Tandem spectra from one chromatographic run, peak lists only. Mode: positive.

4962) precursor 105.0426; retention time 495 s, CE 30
80.8694 | 340
76.0463 | 303
61.0847 | 999
60.0814 | 647

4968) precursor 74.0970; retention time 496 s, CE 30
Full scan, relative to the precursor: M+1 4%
74.0971 | 999
57.0342 | 9
56.0502 | 19

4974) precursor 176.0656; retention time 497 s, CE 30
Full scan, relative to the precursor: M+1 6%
176.0656 | 999
135.0028 | 25
117.0548 | 12
87.0446 | 11

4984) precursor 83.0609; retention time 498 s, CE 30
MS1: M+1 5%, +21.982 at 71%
83.0609 | 999
80.9599 | 5
56.0502 | 38

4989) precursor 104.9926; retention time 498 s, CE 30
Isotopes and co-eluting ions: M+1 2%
62.0012 | 331
61.0848 | 981
60.9463 | 369
60.0814 | 999

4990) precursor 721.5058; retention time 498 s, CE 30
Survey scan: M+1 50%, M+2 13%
59.0611 | 999

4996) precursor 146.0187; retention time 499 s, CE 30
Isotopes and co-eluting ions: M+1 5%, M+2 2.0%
128.1068 | 973
119.0798 | 467
104.9313 | 468
100.0133 | 507
91.0506 | 541
84.0811 | 999
57.0754 | 529

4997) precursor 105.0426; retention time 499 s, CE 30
71.9539 | 334
61.0847 | 999
60.0814 | 544
55.0204 | 362

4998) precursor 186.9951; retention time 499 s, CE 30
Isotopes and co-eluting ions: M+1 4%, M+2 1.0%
104.9926 | 999

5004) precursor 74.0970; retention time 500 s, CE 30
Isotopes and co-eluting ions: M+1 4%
74.0970 | 999
57.0535 | 6
57.0454 | 38
57.0341 | 9
56.0501 | 24

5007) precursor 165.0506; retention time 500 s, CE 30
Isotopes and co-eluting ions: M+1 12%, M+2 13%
143.0355 | 137
120.0809 | 999
72.0814 | 99
58.0658 | 46

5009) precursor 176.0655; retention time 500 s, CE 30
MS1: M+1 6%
176.0657 | 999
135.0027 | 12
117.0548 | 6
87.0444 | 7

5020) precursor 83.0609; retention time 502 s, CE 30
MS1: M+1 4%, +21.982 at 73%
83.0609 | 999
56.0501 | 44
55.0298 | 7

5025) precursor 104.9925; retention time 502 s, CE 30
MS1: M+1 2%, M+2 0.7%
70.8981 | 257
61.0847 | 999
60.0814 | 416

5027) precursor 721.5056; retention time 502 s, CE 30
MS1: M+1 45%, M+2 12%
59.0611 | 999

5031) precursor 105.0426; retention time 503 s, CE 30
88.9932 | 257
61.0848 | 999
60.0814 | 938
57.0319 | 229

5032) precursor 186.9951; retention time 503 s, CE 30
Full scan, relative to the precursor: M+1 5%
104.9927 | 999

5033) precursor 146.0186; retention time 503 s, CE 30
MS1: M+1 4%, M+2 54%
139.9497 | 344
128.1067 | 999
104.9926 | 344
74.0724 | 365
74.0479 | 316
59.8891 | 288
58.0658 | 514
57.0557 | 317

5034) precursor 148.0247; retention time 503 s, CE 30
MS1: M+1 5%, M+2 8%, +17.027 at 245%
148.0247 | 999
88.0220 | 179

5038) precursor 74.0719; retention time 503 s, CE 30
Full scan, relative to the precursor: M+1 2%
74.0719 | 459
57.0455 | 999

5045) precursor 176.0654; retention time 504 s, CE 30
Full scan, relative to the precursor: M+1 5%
176.0657 | 999
135.0027 | 8

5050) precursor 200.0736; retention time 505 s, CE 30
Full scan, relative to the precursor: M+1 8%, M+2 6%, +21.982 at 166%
200.0737 | 999
176.9827 | 131
158.9723 | 155
156.0475 | 85
156.0089 | 19
154.1588 | 30
153.9668 | 28
138.0370 | 11
135.9563 | 26
132.9931 | 14
114.9828 | 68
112.0216 | 11
98.9757 | 11
86.0968 | 6

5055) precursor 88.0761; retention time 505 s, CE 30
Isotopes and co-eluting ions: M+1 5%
88.0761 | 999
71.0497 | 178
59.0498 | 713
54.0549 | 155

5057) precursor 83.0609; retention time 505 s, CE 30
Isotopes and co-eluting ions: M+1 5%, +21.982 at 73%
83.0609 | 999
68.9327 | 6
56.0502 | 29
55.0298 | 12

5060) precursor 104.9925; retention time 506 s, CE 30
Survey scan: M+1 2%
96.1140 | 323
87.0974 | 293
61.0848 | 999
60.0814 | 495

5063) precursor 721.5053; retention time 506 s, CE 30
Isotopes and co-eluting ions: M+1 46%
59.0611 | 999

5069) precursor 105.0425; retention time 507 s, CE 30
75.9853 | 396
61.0847 | 999
60.0814 | 479
54.9177 | 383

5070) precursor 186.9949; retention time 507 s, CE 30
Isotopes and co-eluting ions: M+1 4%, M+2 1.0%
104.9926 | 999

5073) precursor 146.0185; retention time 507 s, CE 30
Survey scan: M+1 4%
105.0442 | 999
95.9548 | 802
76.1063 | 835

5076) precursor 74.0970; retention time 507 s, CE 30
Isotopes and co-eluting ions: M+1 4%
74.0970 | 999
57.0454 | 206
56.0501 | 26

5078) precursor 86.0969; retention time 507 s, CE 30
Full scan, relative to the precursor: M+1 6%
86.0969 | 999
71.0735 | 29
69.0705 | 61

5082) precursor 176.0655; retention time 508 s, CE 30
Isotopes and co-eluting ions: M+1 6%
176.0657 | 999
135.0029 | 26
118.0865 | 10
117.0548 | 9
87.0445 | 11

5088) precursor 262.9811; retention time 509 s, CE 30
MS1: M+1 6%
104.9926 | 999

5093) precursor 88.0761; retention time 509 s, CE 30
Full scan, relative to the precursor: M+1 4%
88.0761 | 999
73.0801 | 65
70.0658 | 148
59.0498 | 350

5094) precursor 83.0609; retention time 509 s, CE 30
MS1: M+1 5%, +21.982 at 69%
83.0609 | 999
59.9455 | 9
56.0501 | 36
55.9949 | 9

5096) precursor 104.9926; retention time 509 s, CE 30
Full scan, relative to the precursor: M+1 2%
102.4302 | 537
93.8062 | 560
83.4002 | 604
82.1217 | 497
68.5590 | 523
61.0846 | 999
60.0814 | 836
55.6105 | 519
51.5014 | 523

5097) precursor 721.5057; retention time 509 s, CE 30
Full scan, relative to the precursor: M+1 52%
59.0611 | 999

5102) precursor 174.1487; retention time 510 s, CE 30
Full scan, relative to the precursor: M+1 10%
174.1488 | 999
130.1226 | 12

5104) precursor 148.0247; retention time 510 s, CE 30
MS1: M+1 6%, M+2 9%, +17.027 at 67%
148.0248 | 999
88.0220 | 154

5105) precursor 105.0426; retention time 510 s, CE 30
85.8857 | 576
65.8808 | 529
61.0849 | 999
50.9896 | 453

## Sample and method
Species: Mus musculus
Mass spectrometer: Thermo Q Exactive HF-X Orbitrap
Sample: treatment: fed (control); extract: acetonitrile/methanol/water 4/4/2; method: HILIC positive mode; material: Liver; genotype: wild type
Dataset: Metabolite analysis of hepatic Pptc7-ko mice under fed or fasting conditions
